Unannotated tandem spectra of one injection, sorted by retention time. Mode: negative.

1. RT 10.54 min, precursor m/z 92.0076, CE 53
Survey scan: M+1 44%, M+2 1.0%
{52.5319; 100 | 58.4471; 77 | 60.5326; 81 | 70.1043; 100 | 70.2367; 75}

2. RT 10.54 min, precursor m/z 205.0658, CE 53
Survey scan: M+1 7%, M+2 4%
{51.3984; 50 | 53.6910; 51 | 54.0719; 43 | 63.1109; 49 | 64.5440; 54 | 91.9920; 100 | 118.8004; 59}

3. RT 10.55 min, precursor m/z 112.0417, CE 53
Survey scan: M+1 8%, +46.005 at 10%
{77.7189; 58 | 80.9111; 58 | 84.7315; 61 | 87.5676; 55 | 91.9914; 100}

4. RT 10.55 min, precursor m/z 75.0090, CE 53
{62.0979; 11 | 75.0091; 100}

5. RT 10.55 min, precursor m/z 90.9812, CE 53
{59.5634; 93 | 89.0270; 100}

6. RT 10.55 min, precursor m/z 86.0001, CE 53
{59.0993; 15 | 59.1023; 14 | 66.6061; 13 | 86.0003; 100}

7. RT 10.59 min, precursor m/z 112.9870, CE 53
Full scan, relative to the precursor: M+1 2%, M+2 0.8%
{68.9958; 100 | 112.9872; 3}

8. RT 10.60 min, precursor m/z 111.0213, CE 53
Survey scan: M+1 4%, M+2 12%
{52.4057; 14 | 61.7736; 16 | 62.8794; 15 | 74.6126; 22 | 75.8044; 21 | 82.3123; 21 | 111.0214; 100}

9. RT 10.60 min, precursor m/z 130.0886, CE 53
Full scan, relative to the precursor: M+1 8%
{61.9886; 24 | 77.0194; 20 | 91.9895; 49 | 91.9942; 21 | 95.9825; 24 | 120.0025; 19 | 130.0887; 100}

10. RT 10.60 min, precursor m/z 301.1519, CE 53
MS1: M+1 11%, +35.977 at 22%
{73.0413; 40 | 74.0252; 59 | 91.9912; 63 | 101.0733; 42 | 200.1418; 45 | 301.1524; 100}

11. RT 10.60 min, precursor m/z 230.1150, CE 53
{58.0300; 13 | 68.9959; 100 | 69.9993; 19 | 81.0758; 12 | 91.9912; 33 | 97.9328; 29 | 112.9874; 15 | 116.0735; 30 | 146.9444; 12 | 191.9485; 12}

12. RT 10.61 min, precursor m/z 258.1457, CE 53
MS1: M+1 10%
{53.8274; 37 | 83.3955; 34 | 91.9908; 100 | 120.1887; 37 | 121.3877; 36 | 129.5515; 39 | 156.3914; 32 | 164.5468; 37 | 167.6667; 40 | 232.7679; 39 | 258.1473; 51}

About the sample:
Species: Mus musculus
Instrument: Thermo Q Exactive Orbitrap
Study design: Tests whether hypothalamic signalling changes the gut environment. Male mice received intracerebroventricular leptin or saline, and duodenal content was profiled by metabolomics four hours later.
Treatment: intracerebroventricular leptin
Time: 4 h after injection
Material: duodenum intestinal content
Dose: 3 µg per mouse
Sample: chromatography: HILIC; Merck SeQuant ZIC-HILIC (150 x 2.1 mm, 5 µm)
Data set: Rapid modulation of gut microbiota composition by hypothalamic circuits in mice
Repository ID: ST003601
